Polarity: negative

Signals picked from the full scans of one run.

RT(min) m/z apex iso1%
18.68 171.868 5.1e0 -
18.69 174.876 1.4e1 -
18.69 586.664 3.0e0 -
18.70 217.860 2.7e1 -
18.70 178.978 2.0e1 -
18.70 101.940 6.6e0 -
18.70 233.901 4.1e0 -
18.70 333.793 2.0e0 -
18.71 148.900 4.1e0 -
18.72 115.921 7.1e0 -
18.72 403.801 2.0e0 -
18.73 183.018 1.7e1 -
18.73 347.789 5.1e0 -
18.73 326.794 3.0e0 -
18.74 235.920 4.1e0 -
18.75 162.981 1.6e1 -
18.75 164.902 4.1e0 -
18.77 587.670 3.0e0 -
18.77 360.799 2.0e0 -
18.78 146.939 2.9e1 -
18.78 218.867 1.4e1 -
18.78 336.868 8.9e0 -
18.79 114.950 3.2e0 -
18.80 132.872 6.4e0 -
18.81 134.988 1.4e1 -
18.82 224.843 2.0e0 -
18.82 641.630 2.0e0 -
18.83 159.892 1.0e1 -
18.83 164.900 6.9e0 -
18.83 101.938 6.1e0 -
18.84 162.985 1.3e1 -
18.84 143.902 5.1e0 -
18.84 416.806 3.0e0 -
18.85 162.896 1.8e1 -
18.85 162.991 1.6e1 -
18.85 160.893 6.1e0 -
18.85 182.953 2.0e0 -
18.86 229.009 4.1e0 -
18.87 158.891 1.0e1 -
18.87 105.940 4.1e0 -
18.87 497.690 3.0e0 -
18.87 534.690 2.0e0 -
18.87 100.958 5.1e0 -
18.87 617.644 2.0e0 -
18.89 173.869 2.2e1 -
18.89 103.922 1.4e1 -
18.89 152.897 1.1e1 -
18.89 118.993 8.7e0 -
18.89 112.982 3.0e0 -
18.90 457.789 7.6e0 -
18.90 453.785 6.1e0 -
18.90 144.950 3.0e0 -
18.90 575.724 3.0e0 -
18.91 134.985 1.9e1 -
18.91 136.908 4.1e0 -
18.92 206.976 1.5e1 -
18.92 498.759 4.1e0 -
18.92 132.916 2.0e0 -
18.93 656.613 2.0e0 -
18.93 178.976 1.0e1 -
18.93 461.747 4.1e0 -
18.94 103.918 1.4e1 -
18.94 134.872 8.1e0 -
18.95 101.938 9.0e0 -
18.96 183.013 1.8e1 -
18.97 146.938 2.3e1 -
18.97 156.894 1.0e1 -
18.97 258.829 2.0e0 -
18.98 190.925 2.1e1 -
18.98 100.933 8.1e0 -
18.98 116.924 1.2e1 -
18.98 115.924 8.1e0 -
18.99 570.719 6.1e0 -
18.99 128.926 5.1e0 -
19.00 178.973 8.1e0 -
19.01 117.932 4.1e0 -
19.01 104.927 3.9e0 -
19.02 162.981 1.2e1 -
19.02 129.933 3.0e0 -
19.02 130.882 2.3e0 -
19.03 217.855 1.5e1 -
19.03 132.866 3.0e0 -
19.04 263.864 2.0e1 -
19.04 145.930 1.6e1 -
19.05 190.925 2.7e1 -
19.05 178.981 1.1e1 -
19.07 116.929 1.7e1 -
19.07 352.859 1.1e1 -
19.08 146.941 2.2e1 -
19.08 162.895 1.4e1 -
19.08 634.682 2.0e0 -
19.09 134.986 1.7e1 -
19.09 195.911 6.1e0 -
19.09 156.898 6.1e0 -
19.09 142.941 4.1e0 -
19.09 218.870 1.0e1 -
19.10 207.916 3.0e0 -
19.11 160.896 9.1e0 -
19.11 135.901 4.1e0 -
19.12 136.903 5.1e0 -
19.14 152.901 1.0e1 -
19.14 164.890 6.1e0 -
19.15 162.982 1.7e1 -
19.15 150.908 6.6e0 -
19.15 101.939 3.4e0 -
19.15 420.798 3.0e0 -
19.15 328.833 3.0e0 -
19.17 379.802 4.8e0 -
19.17 138.013 4.1e0 -
19.18 300.861 3.0e0 -
19.18 309.839 2.0e0 -
19.19 206.970 1.6e1 -
19.19 158.888 6.2e0 -
19.20 145.933 1.4e1 -
19.20 152.893 7.1e0 -
19.20 223.932 3.0e0 -
19.20 118.944 3.0e0 -
19.20 248.949 3.0e0 -
19.21 396.818 3.0e0 -
19.22 183.014 1.7e1 -
19.22 574.716 6.1e0 -
19.23 307.856 1.4e1 -
19.23 352.849 9.1e0 -
19.23 570.711 5.1e0 -
19.24 161.936 2.0e0 -
19.26 146.938 1.9e1 -
19.26 215.833 4.1e0 -
19.26 187.845 4.1e0 -
19.26 176.851 3.0e0 -
19.27 162.984 1.6e1 -
19.27 145.929 1.2e1 -
19.27 100.934 4.1e0 -
19.28 263.865 1.2e1 -
19.28 118.991 9.1e0 -
19.28 180.904 6.1e0 -
19.30 352.857 9.4e0 -
19.31 206.912 3.4e0 -
19.31 323.910 3.0e0 -
19.32 206.978 1.7e1 -
19.33 164.894 6.1e0 -
19.33 112.984 2.0e0 -
19.34 234.909 3.0e0 -
19.35 307.843 8.1e0 -
19.36 183.013 1.2e1 -
19.36 103.917 9.4e0 -
19.37 158.895 7.2e0 -
19.37 116.931 2.1e1 -
19.37 105.935 4.1e0 -
19.37 219.863 3.0e0 -
19.38 230.859 2.0e0 -
19.41 118.992 7.1e0 -
19.41 429.815 5.1e0 -
19.42 217.866 1.3e1 -
19.42 430.824 3.0e0 -
19.42 183.021 1.2e1 -
19.43 180.978 5.1e0 -
19.43 270.859 4.1e0 -
19.46 103.920 1.5e1 -
19.46 233.924 5.1e0 -
19.47 142.902 5.1e0 -
